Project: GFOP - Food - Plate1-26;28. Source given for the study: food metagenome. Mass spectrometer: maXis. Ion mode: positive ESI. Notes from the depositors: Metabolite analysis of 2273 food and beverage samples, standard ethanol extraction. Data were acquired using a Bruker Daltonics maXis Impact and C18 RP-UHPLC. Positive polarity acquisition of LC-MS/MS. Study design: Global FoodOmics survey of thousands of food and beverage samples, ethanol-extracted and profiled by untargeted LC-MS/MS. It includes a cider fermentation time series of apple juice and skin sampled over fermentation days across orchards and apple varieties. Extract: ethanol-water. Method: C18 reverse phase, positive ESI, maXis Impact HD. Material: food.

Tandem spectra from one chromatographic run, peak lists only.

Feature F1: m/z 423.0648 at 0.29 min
        m/z intensidade
-----------------------
    203.053          17
    347.095           5
    365.106         100
    366.109          13

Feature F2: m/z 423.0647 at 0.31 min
        m/z intensidade
-----------------------
    145.049           6
    185.042           7
    203.054          17
    347.095           6
    365.106         100
    366.111          18

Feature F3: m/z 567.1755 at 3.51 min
        m/z intensidade
-----------------------
    124.090          15
    176.072          13
    204.040          12
    218.084           7
    220.099          14
    379.092           6
    403.075           5
    405.124         100
    406.124          23
    407.124           6
    427.099           5

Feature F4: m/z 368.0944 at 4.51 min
        m/z intensidade
-----------------------
     98.978           7
    116.985           4
    135.045         100
    136.047           9
    143.004           5
    158.997          13
    161.013           6
    177.008          14
    185.013           6
    201.006           4
    203.024           5
    219.018          12
    237.027          13
    363.057           5

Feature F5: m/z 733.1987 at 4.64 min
        m/z intensidade
-----------------------
    249.073           4
    347.098           7
    485.125           6
    513.123           4
    595.160           6
    596.158           3
    733.194         100

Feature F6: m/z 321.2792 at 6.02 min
        m/z intensidade
-----------------------
    209.151         100
    210.155          14
    321.281          16

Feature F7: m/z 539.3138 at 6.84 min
        m/z intensidade
-----------------------
     86.098           5
    104.108          42
    146.982          14
    184.074           7
    337.206           6
    337.273          17
    473.200           8
    483.248         100
    484.251          19
    502.329          10
    539.317           5

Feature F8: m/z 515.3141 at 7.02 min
        m/z intensidade
-----------------------
     86.097           5
    104.108          46
    146.982          17
    184.074           6
    240.100           4
    313.275          26
    459.249         100
    460.251          16
    478.331          14
    479.334           4
    485.776           6
    515.312           9

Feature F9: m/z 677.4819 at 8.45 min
        m/z intensidade
-----------------------
    337.108           7
    365.135          10
    576.504           6
    577.525           4
    675.391           3
    677.478         100

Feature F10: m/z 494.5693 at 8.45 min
        m/z intensidade
-----------------------
    494.566         100

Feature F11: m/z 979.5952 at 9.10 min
        m/z intensidade
-----------------------
    184.075           1
    261.218           1
    282.279           1
    306.279           1
    308.296           2
    335.258           1
    336.263           2
    337.277           1
    615.492           1
    616.501           2
    617.511           1
    683.365           1
    699.353           3
    977.573           1
    979.598         100

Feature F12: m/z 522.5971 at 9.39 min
        m/z intensidade
-----------------------
    124.110           4
    184.075           3
    339.290           7
    520.578           5
    522.598         100

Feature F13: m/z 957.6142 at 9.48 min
        m/z intensidade
-----------------------
    261.221           8
    279.232          26
    280.238           5
    335.258           9
    336.265           4
    337.274         100
    338.279          23
    353.269          49
    354.275           9
    615.500          35
    616.503          14
    617.508           4
    633.508           8
    741.536           5
    777.552           9
    778.557           5
    953.580           6
    954.588           5
    955.587           8

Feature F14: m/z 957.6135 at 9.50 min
        m/z intensidade
-----------------------
    184.079           6
    243.207           5
    261.221           9
    263.238           6
    279.234          30
    280.236           5
    335.263           6
    337.273         100
    338.278          23
    353.270          53
    354.274          13
    491.380           4
    515.325           4
    597.499           4
    615.498          46
    616.498          24
    617.499           4
    633.509           7
    657.509           6
    759.539           6
    777.549          10
    953.583          25
    954.584          29
    955.593          33
    957.603           8

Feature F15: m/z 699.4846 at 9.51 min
        m/z intensidade
-----------------------
    121.103           4
    155.011           6
    175.135           6
    183.040           5
    184.072           5
    245.229           5
    313.273          13
    573.489          60
    574.433           4
    574.492          27
    575.494           7
    576.510           8
    599.494          11
    601.515          11
    602.528           5
    603.529           9
    699.476         100

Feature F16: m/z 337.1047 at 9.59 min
        m/z intensidade
-----------------------
    298.311         100
    299.314          12
    337.105          11

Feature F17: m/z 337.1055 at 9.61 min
        m/z intensidade
-----------------------
    298.311         100
    299.314          11
    337.105          17

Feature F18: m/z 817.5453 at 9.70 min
        m/z intensidade
-----------------------
    184.074         100
    185.077           7
    817.546          40

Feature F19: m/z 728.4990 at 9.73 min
        m/z intensidade
-----------------------
    123.120           4
    161.133           3
    175.138           3
    183.042           5
    184.074          70
    263.241           7
    337.107           8
    337.274           8
    338.273           4
    563.377           5
    589.469           5
    599.502          48
    600.512          19
    601.511           8
    605.550           7
    728.497         100

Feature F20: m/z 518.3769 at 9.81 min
        m/z intensidade
-----------------------
    249.068           7
    305.130          24
    306.132           8
    361.194         100
    362.195          26
    417.256          45
    418.257          12
    473.277           5
    473.320          28
    474.323           9

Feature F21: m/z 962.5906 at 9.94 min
        m/z intensidade
-----------------------
    336.263           1
    337.272           1
    681.346           7
    682.345           2
    683.360           5
    684.360           2
    799.535           1
    962.589         100

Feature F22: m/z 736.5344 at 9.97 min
        m/z intensidade
-----------------------
     87.044           1
    175.136           1
    184.075           9
    203.053           1
    308.298           2
    482.305           1
    598.507           1
    619.464           2
    733.491           1
    734.603           1
    736.535         100

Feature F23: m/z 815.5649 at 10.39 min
        m/z intensidade
-----------------------
    184.074         100
    185.077           6
    673.614           5
    812.617           4
    813.631           4
    815.563          24

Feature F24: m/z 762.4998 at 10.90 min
        m/z intensidade
-----------------------
    120.967          41
    138.978           9
    146.000           6
    149.133           5
    164.009         100
    182.019           6
    184.074          64
    263.236           6
    439.222          11
    441.227           5
    457.229           7
    573.501           6
    574.500           5
    577.528           5
    578.554           5
    599.503          38
    600.511          22
    601.510           6
    621.412           5
    621.489          84
    622.488          32
    623.503           5
    639.491           5
    719.463          41
    720.462          17
    760.590           5
    762.502          73

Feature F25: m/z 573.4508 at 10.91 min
        m/z intensidade
-----------------------
    317.201           7
    573.450         100

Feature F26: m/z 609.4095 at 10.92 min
        m/z intensidade
-----------------------
    389.241           6
    447.288           5
    606.403           4
    609.414         100

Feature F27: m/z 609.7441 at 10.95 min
        m/z intensidade
-----------------------
    389.260           6
    438.288           4
    447.299           5
    496.328           3
    505.331           6
    563.381           4
    607.503           4
    609.747         100

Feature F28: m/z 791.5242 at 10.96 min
        m/z intensidade
-----------------------
    184.074           4
    313.278           1
    337.272           2
    339.290           1
    467.298           1
    483.294           1
    507.295           1
    509.309           1
    511.288           4
    512.293           1
    535.290           8
    536.292           3
    537.298           1
    615.495           2
    616.498           1
    788.595           1
    789.547           8
    789.636           1
    791.529         100

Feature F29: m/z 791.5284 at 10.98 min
        m/z intensidade
-----------------------
    184.073           6
    185.076           1
    313.275           1
    314.277           1
    337.276           2
    338.276           1
    339.291           1
    359.258           1
    483.296           1
    507.292           1
    508.288           1
    509.302           1
    511.287           5
    513.295           1
    521.308           1
    535.289           9
    536.289           2
    576.503           1
    615.496           3
    616.498           2
    787.639           1
    788.602           1
    789.547          15
    789.665           1
    791.528         100

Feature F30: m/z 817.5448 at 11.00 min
        m/z intensidade
-----------------------
    184.074           8
    535.286           8
    536.290           2
    537.303          14
    538.315           3
    641.509           2
    814.528          12
    814.662           2
    815.045           7
    815.546           4
    817.544         100

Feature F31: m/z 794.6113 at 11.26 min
        m/z intensidade
-----------------------
    794.384           1
    794.443           1
    794.612         100
    794.814           1

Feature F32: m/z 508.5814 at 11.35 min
        m/z intensidade
-----------------------
    506.571           3
    508.582         100

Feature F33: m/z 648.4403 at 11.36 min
        m/z intensidade
-----------------------
    252.273           4
    264.271          10
    337.106          35
    338.108           5
    389.256           4
    409.266           4
    447.298           4
    467.308           4
    505.339           4
    648.440         100

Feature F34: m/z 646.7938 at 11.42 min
        m/z intensidade
-----------------------
    264.272          27
    313.197          21
    337.103         100
    351.225          43
    351.724          22
    380.244          18
    380.739          17
    389.256          30
    409.239          18
    409.270          17
    438.288          27
    438.791          31
    447.297          18
    467.310          27
    468.312          22
    496.328          18
    505.333          30
    506.334          18
    563.376          18
    621.425          17
    632.082          19
    641.423          18

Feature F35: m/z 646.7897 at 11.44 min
        m/z intensidade
-----------------------
    117.092          16
    157.111          14
    175.134          16
    186.127          17
    264.270          30
    337.106         100
    380.242          21
    389.252          17
    409.261          12
    429.271          13
    438.284          26
    447.290          19
    467.306          23
    467.808          12
    505.337          28
    563.366          26
    621.420          20

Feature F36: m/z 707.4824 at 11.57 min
        m/z intensidade
-----------------------
    365.135          12
    639.416           5
    639.497         100
    640.498          59
    641.505           8
    705.801           5

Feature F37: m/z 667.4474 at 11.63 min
        m/z intensidade
-----------------------
    438.291           4
    467.307           4
    667.452         100

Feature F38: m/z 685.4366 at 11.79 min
        m/z intensidade
-----------------------
    685.437         100

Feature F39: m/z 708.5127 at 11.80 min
        m/z intensidade
-----------------------
    439.203           7
    495.267          66
    496.269          19
    551.330          81
    552.335          34
    553.338           8
    607.392         100
    608.395          38
    609.397           8
    663.455          90
    664.458          42
    665.464           9

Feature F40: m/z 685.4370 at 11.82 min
        m/z intensidade
-----------------------
    609.401           1
    685.437         100
